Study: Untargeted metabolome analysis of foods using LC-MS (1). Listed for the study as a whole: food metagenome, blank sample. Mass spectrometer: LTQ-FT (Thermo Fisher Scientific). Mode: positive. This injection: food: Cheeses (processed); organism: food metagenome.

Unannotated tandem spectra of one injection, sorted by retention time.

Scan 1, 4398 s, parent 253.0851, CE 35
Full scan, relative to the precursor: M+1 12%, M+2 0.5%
129.074 → 12
129.948 → 18
130.962 → 5
151.020 → 89
151.931 → 100
152.961 → 28
167.982 → 5
169.051 → 2
170.020 → 5
180.122 → 4
184.124 → 3
191.109 → 5
197.171 → 3
198.128 → 7
226.015 → 27
227.150 → 5
228.126 → 3
238.092 → 6
239.130 → 48
240.150 → 16

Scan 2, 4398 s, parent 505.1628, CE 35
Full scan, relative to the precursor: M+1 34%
253.311 → 47
254.283 → 100
300.781 → 35
377.151 → 6
380.300 → 16
391.358 → 13
402.253 → 16
429.519 → 10
483.504 → 18
488.731 → 32
489.483 → 65

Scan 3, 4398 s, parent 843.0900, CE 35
305.907 → 21
395.126 → 22
458.322 → 27
589.145 → 18
590.235 → 100
599.316 → 12
625.691 → 40
723.323 → 16
764.439 → 39
833.644 → 59

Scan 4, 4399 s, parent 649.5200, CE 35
184.039 → 100
217.204 → 29
487.273 → 67
488.555 → 22
561.438 → 37
631.820 → 40

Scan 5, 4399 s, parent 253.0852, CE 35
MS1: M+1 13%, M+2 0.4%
96.135 → 3
128.952 → 21
129.857 → 10
130.903 → 5
150.986 → 97
152.081 → 100
153.024 → 57
167.939 → 9
169.160 → 2
178.901 → 4
179.975 → 3
182.988 → 3
185.239 → 4
188.183 → 6
198.084 → 15
199.247 → 7
211.108 → 8
212.243 → 6
225.884 → 35
227.054 → 3
237.227 → 23
239.152 → 66
240.144 → 24

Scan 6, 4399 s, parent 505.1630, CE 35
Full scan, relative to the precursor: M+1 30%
147.048 → 7
211.089 → 7
253.236 → 33
254.178 → 100
255.235 → 35
266.968 → 6
365.733 → 11
403.351 → 8
409.354 → 11
432.679 → 17
434.858 → 9
435.460 → 10
448.006 → 28
449.310 → 15
457.109 → 5
462.836 → 2
466.144 → 4
468.870 → 25
485.227 → 5
488.569 → 9
490.053 → 13

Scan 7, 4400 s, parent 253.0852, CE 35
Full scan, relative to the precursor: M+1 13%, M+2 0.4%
141.163 → 3
147.029 → 2
150.944 → 100
152.103 → 18
155.189 → 9
166.039 → 5
167.111 → 7
182.219 → 4
185.065 → 2
196.903 → 5
224.965 → 26
235.289 → 3
238.282 → 19
239.139 → 2

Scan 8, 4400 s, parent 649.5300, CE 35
184.026 → 100
309.196 → 11
332.086 → 33
379.362 → 11
397.110 → 11
398.256 → 4
487.184 → 11
507.992 → 13
542.415 → 20
589.247 → 14
597.044 → 8
631.412 → 16

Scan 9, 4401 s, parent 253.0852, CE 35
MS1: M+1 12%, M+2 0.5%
128.953 → 5
130.138 → 2
147.062 → 3
150.960 → 100
151.871 → 14
154.064 → 2
169.165 → 4
179.090 → 4
194.108 → 4
197.140 → 11
207.122 → 3
210.998 → 5
225.113 → 9
226.211 → 3
238.222 → 13
239.196 → 5

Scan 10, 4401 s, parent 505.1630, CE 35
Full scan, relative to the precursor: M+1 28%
194.782 → 33
253.140 → 56
254.232 → 100
254.905 → 56
308.171 → 7
335.053 → 11
368.655 → 10
428.417 → 16
447.172 → 18
460.492 → 22
487.954 → 25

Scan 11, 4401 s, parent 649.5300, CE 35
183.986 → 100
300.069 → 5
339.138 → 4
365.004 → 7
398.248 → 6
402.380 → 4
487.452 → 35
506.798 → 8
528.769 → 3
557.450 → 2
561.160 → 5
575.451 → 8
583.255 → 8
589.624 → 3
608.308 → 6
613.393 → 6
631.335 → 18
633.935 → 13

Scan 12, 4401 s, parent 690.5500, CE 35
298.285 → 2
365.935 → 2
379.656 → 2
401.916 → 3
434.987 → 2
438.080 → 2
439.148 → 2
549.612 → 100
564.324 → 4
659.286 → 3
672.494 → 4
